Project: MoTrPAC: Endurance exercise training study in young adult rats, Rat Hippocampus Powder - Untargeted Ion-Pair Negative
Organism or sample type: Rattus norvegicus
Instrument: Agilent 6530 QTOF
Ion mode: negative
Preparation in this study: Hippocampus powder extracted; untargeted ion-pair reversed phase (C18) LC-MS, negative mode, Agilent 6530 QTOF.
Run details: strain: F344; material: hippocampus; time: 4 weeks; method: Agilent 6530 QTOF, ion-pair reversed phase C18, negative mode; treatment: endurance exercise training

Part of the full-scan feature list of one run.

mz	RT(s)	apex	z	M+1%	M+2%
132.924	673	3.6e3	-	-	-
84.991	673	2.8e3	-	-	-
100.934	673	2.2e3	-	-	-
945.134	673	1.5e3	1	55	-
1146.067	674	3.4e3	1	47	-
241.010	674	1.9e3	-	-	-
1168.048	674	1.2e3	1	45	35
443.183	675	2.3e3	-	-	-
377.190	675	2.0e3	-	-	-
130.993	675	1.6e3	-	-	-
226.995	676	2.7e3	-	-	-
112.986	676	2.6e3	-	-	-
535.086	676	2.5e3	-	-	-
1149.077	676	1.1e3	-	-	-
1082.167	677	2.3e3	2	117	-
1093.659	677	1.7e3	1	54	-
1131.104	677	1.2e3	1	47	-
161.914	677	1.1e3	-	-	-
838.127	678	2.0e3	-	-	-
116.928	678	1.4e3	-	-	-
1104.148	678	1.3e3	-	-	-
967.163	681	1.3e3	1	30	-
941.121	681	1.1e3	-	-	-
999.316	682	2.2e3	1	34	21
892.069	682	1.9e3	1	22	-
908.045	682	1.8e3	1	19	-
930.027	682	1.4e3	-	-	-
1084.295	683	1.4e3	1	39	-
1191.250	683	1.3e3	1	31	-
889.030	683	1.1e3	1	59	-
131.944	684	1.4e3	-	-	-
1015.001	684	1.3e3	-	-	-
804.882	685	1.1e3	-	-	-
830.099	689	3.7e3	1	40	28
937.057	689	1.6e3	-	-	-
852.083	689	1.6e3	1	41	-
913.909	690	1.5e3	2	85	-
395.149	690	1.1e3	-	-	-
399.322	691	2.4e3	1	36	-
339.301	692	1.7e3	-	-	-
366.265	693	3.9e3	1	29	-
231.943	693	1.6e3	-	-	-
910.149	693	1.5e3	-	-	-
369.238	693	1.1e3	-	-	-
372.214	694	3.4e3	1	41	-
612.250	694	2.7e3	-	-	-
402.297	694	2.6e3	-	-	-
491.201	698	1.1e3	-	-	-
168.990	700	3.8e3	-	-	-
477.185	700	3.2e3	1	28	-
611.145	701	1.1e3	-	-	-
259.001	704	1.4e3	-	-	-
115.921	706	2.1e3	-	-	-
469.030	706	1.4e3	-	-	-
357.312	708	2.1e3	-	-	-
316.921	709	2.1e3	-	-	-
485.335	712	1.2e3	-	-	-
401.899	714	1.5e3	-	-	-
339.302	715	4.8e3	-	-	-
180.990	715	1.4e3	-	-	-
594.293	716	1.2e3	-	-	-
276.992	717	1.5e3	-	-	-
343.260	718	1.5e3	1	36	-
63.993	718	1.3e3	-	-	-
244.986	719	2.4e3	-	-	-
741.810	721	2.2e3	-	-	-
656.832	723	2.0e3	-	-	-
911.764	725	2.2e3	-	-	-
1166.697	725	1.8e3	-	-	-
826.786	726	2.0e3	-	-	-
432.273	727	3.1e3	1	38	-
996.742	727	1.8e3	-	-	-
1081.719	727	1.7e3	-	-	-
1163.322	728	2.0e3	1	70	37
571.854	728	2.0e3	-	-	-
486.877	728	1.7e3	-	-	-
1141.343	729	3.3e3	1	65	33
808.596	729	1.3e3	-	-	-
357.313	729	1.2e3	-	-	-
513.993	731	1.3e3	-	-	-
511.015	731	1.2e3	-	-	-
469.029	732	2.5e3	-	-	-
554.007	732	1.4e3	-	-	-
633.035	732	1.4e3	-	-	-
472.004	733	1.9e3	-	-	-
593.019	733	1.3e3	-	-	-
59.015	734	3.5e3	-	-	-
387.027	734	1.7e3	-	-	-
587.005	735	2.0e3	-	-	-
669.004	735	1.4e3	-	-	-
119.035	735	1.3e3	-	-	-
629.993	735	1.2e3	-	-	-
389.243	735	1.1e3	-	-	-
627.020	736	2.4e3	-	-	-
422.998	736	1.9e3	-	-	-
507.977	736	1.4e3	-	-	-
389.240	736	1.4e3	-	-	-
463.013	737	3.5e3	1	19	-
505.002	737	2.5e3	-	-	-
465.986	737	2.2e3	-	-	-
547.989	737	1.6e3	-	-	-
456.996	737	1.6e3	-	-	-
310.904	737	1.4e3	-	-	-
545.017	738	2.1e3	1	32	-
381.009	738	1.9e3	-	-	-
538.998	738	1.8e3	-	-	-
662.995	738	1.2e3	-	-	-
395.882	738	1.1e3	-	-	-
112.986	739	2.3e3	-	-	-
430.330	739	2.0e3	-	-	-
217.003	739	1.6e3	-	-	-
427.354	739	1.5e3	1	38	-
219.978	739	1.3e3	-	-	-
262.975	739	1.3e3	-	-	-
374.992	739	1.3e3	-	-	-
665.963	739	1.2e3	-	-	-
498.984	740	1.4e3	-	-	-
580.989	740	1.3e3	-	-	-
386.229	740	1.1e3	-	-	-
621.006	741	1.4e3	-	-	-
744.998	741	1.1e3	-	-	-
225.927	742	3.2e3	-	-	-
589.979	745	1.7e3	-	-	-
1181.371	745	1.4e3	-	-	-
414.262	748	3.1e3	1	33	-
924.130	749	1.1e3	-	-	-
381.009	752	1.3e3	-	-	-
735.791	754	1.1e3	-	-	-
294.983	754	1.6e3	-	-	-
879.387	754	1.2e3	2	119	-
587.016	757	1.4e3	-	-	-
484.376	759	1.3e3	-	-	-
555.009	760	1.1e3	-	-	-
551.036	761	1.3e3	-	-	-
577.028	764	1.2e3	-	-	-
1062.019	765	5.0e3	-	-	-
1051.946	765	3.4e3	-	-	-
143.991	765	2.1e3	-	-	-
119.035	765	1.3e3	-	-	-
1075.701	765	1.1e3	-	-	-
557.035	766	1.5e3	-	-	-
633.040	767	1.4e3	-	-	-
677.026	767	1.3e3	-	-	-
579.027	767	1.2e3	-	-	-
665.049	767	1.2e3	-	-	-
703.039	767	1.1e3	-	-	-
655.040	768	1.2e3	-	-	-
677.999	768	1.2e3	-	-	-
474.235	769	1.1e3	-	-	-
671.028	770	1.2e3	-	-	-
669.027	770	1.2e3	-	-	-
637.044	770	1.1e3	-	-	-
677.038	771	1.2e3	-	-	-
705.037	772	1.3e3	-	-	-
609.031	772	1.1e3	-	-	-
559.038	772	1.1e3	-	-	-
613.028	773	1.6e3	-	-	-
625.034	773	1.4e3	-	-	-
425.339	773	1.4e3	-	-	-
735.057	773	1.3e3	-	-	-
554.009	773	1.2e3	-	-	-
577.037	774	1.5e3	-	-	-
667.039	774	1.3e3	-	-	-
805.046	774	1.2e3	-	-	-
597.035	774	1.2e3	-	-	-
635.038	774	1.1e3	-	-	-
549.021	774	1.1e3	-	-	-
715.034	775	1.7e3	-	-	-
675.036	775	1.4e3	-	-	-
463.013	775	1.1e3	-	-	-
589.038	776	1.5e3	-	-	-
661.038	776	1.5e3	-	-	-
615.028	776	1.2e3	-	-	-
845.035	777	1.3e3	-	-	-
607.041	777	1.1e3	-	-	-
603.039	778	1.2e3	-	-	-
428.277	779	1.5e3	-	-	-
767.047	779	1.3e3	-	-	-
677.033	779	1.2e3	-	-	-
597.029	779	1.1e3	-	-	-
555.354	779	1.1e3	-	-	-
621.042	780	1.5e3	-	-	-
605.038	780	1.2e3	-	-	-
835.035	780	1.1e3	-	-	-
575.035	780	1.1e3	-	-	-
1023.115	780	1.1e3	-	-	-
558.329	781	2.7e3	1	38	-
639.036	781	1.6e3	-	-	-
701.040	781	1.3e3	-	-	-
567.032	781	1.1e3	-	-	-
636.017	781	1.1e3	-	-	-
671.036	782	1.5e3	-	-	-
634.038	782	1.1e3	-	-	-
647.044	783	1.6e3	-	-	-
691.046	783	1.5e3	-	-	-
735.032	783	1.4e3	-	-	-
833.039	783	1.3e3	1	47	-
819.048	783	1.2e3	-	-	-
547.033	783	1.1e3	-	-	-
555.015	784	1.5e3	-	-	-
